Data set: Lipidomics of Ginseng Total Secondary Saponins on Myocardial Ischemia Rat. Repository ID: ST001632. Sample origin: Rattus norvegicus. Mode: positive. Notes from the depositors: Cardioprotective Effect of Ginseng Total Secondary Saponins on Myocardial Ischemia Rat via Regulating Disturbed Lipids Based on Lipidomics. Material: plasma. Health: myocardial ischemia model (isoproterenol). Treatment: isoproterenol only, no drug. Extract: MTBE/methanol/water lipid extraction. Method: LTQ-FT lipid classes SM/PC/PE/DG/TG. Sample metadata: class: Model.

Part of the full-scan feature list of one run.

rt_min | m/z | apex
10.60 | 738.388 | 1.1e4
10.82 | 580.433 | 1.6e4
10.82 | 948.720 | 1.2e4
10.83 | 904.693 | 1.5e4
10.88 | 447.345 | 2.6e4
10.88 | 860.667 | 2.1e4
10.90 | 816.641 | 2.4e4
10.95 | 701.493 | 7.0e4
10.95 | 772.614 | 2.3e4
10.97 | 792.595 | 3.4e4
10.97 | 814.577 | 3.4e4
10.97 | 606.449 | 2.2e4
10.97 | 680.515 | 2.1e4
10.97 | 442.389 | 1.4e4
10.97 | 696.538 | 1.1e4
10.97 | 403.232 | 9.5e3
10.97 | 809.622 | 8.8e3
10.98 | 566.382 | 7.7e4
10.98 | 588.363 | 4.6e4
10.98 | 524.371 | 4.0e4
10.98 | 728.588 | 2.3e4
10.98 | 496.340 | 1.8e4
11.01 | 684.562 | 2.2e4
11.03 | 819.517 | 2.5e4
11.05 | 803.543 | 3.7e5
11.05 | 413.266 | 1.6e5
11.05 | 798.588 | 6.9e4
11.05 | 429.240 | 6.6e4
11.05 | 454.293 | 6.2e4
11.08 | 596.509 | 1.9e4
11.08 | 425.215 | 1.3e4
11.08 | 803.512 | 8.5e3
11.11 | 640.442 | 2.6e4
11.11 | 594.449 | 1.3e4
11.13 | 552.484 | 7.3e3
11.23 | 425.215 | 1.6e4
11.23 | 736.512 | 8.6e3
11.23 | 815.491 | 7.4e3
11.28 | 403.233 | 1.0e4
11.31 | 598.431 | 4.5e4
11.32 | 814.577 | 1.6e4
11.39 | 541.355 | 1.1e4
11.41 | 608.465 | 3.8e4
11.46 | 634.480 | 1.0e4
11.51 | 831.574 | 7.8e3
11.54 | 425.215 | 1.5e4
11.59 | 801.552 | 3.2e4
11.67 | 717.554 | 1.6e4
11.70 | 828.554 | 5.3e4
11.72 | 675.543 | 5.0e5
11.72 | 878.570 | 3.3e4
11.72 | 524.371 | 1.7e4
11.75 | 429.373 | 3.0e4
11.77 | 775.575 | 2.4e5
11.77 | 814.578 | 1.1e5
11.77 | 626.463 | 4.0e4
11.77 | 754.538 | 2.3e4
11.78 | 701.558 | 3.7e6
11.78 | 723.541 | 2.4e5
11.78 | 780.554 | 2.1e5
11.78 | 566.382 | 1.2e5
11.78 | 778.538 | 9.7e4
11.78 | 793.600 | 3.4e4
11.78 | 702.538 | 2.7e4
11.78 | 809.621 | 1.8e4
11.80 | 679.511 | 8.0e4
11.81 | 806.571 | 2.6e4
11.83 | 804.554 | 1.4e5
11.84 | 854.569 | 3.0e5
11.89 | 777.591 | 2.2e4
11.89 | 806.557 | 1.3e4
11.90 | 754.538 | 1.2e5
11.90 | 727.574 | 3.7e4
11.93 | 689.559 | 9.4e4
11.95 | 730.538 | 2.7e5
11.95 | 852.550 | 2.1e4
11.96 | 830.569 | 8.0e5
11.96 | 415.284 | 2.0e4
11.98 | 856.585 | 3.6e4
11.98 | 793.557 | 1.7e4
11.99 | 780.553 | 4.3e5
11.99 | 876.560 | 3.3e5
11.99 | 859.534 | 5.1e4
12.03 | 680.515 | 2.7e4
12.04 | 756.554 | 5.1e5
12.04 | 852.560 | 1.2e5
12.06 | 792.595 | 5.2e4
12.07 | 782.568 | 2.0e6
12.07 | 902.576 | 5.4e4
12.07 | 805.554 | 3.2e4
12.07 | 806.721 | 1.3e4
12.09 | 718.538 | 2.2e5
12.09 | 768.554 | 1.0e5
12.09 | 878.577 | 2.8e4
12.13 | 744.554 | 9.9e4
12.13 | 828.552 | 5.7e4
12.15 | 806.569 | 3.3e6
12.15 | 403.284 | 9.2e4
12.18 | 703.574 | 3.8e6
12.18 | 725.557 | 3.5e4
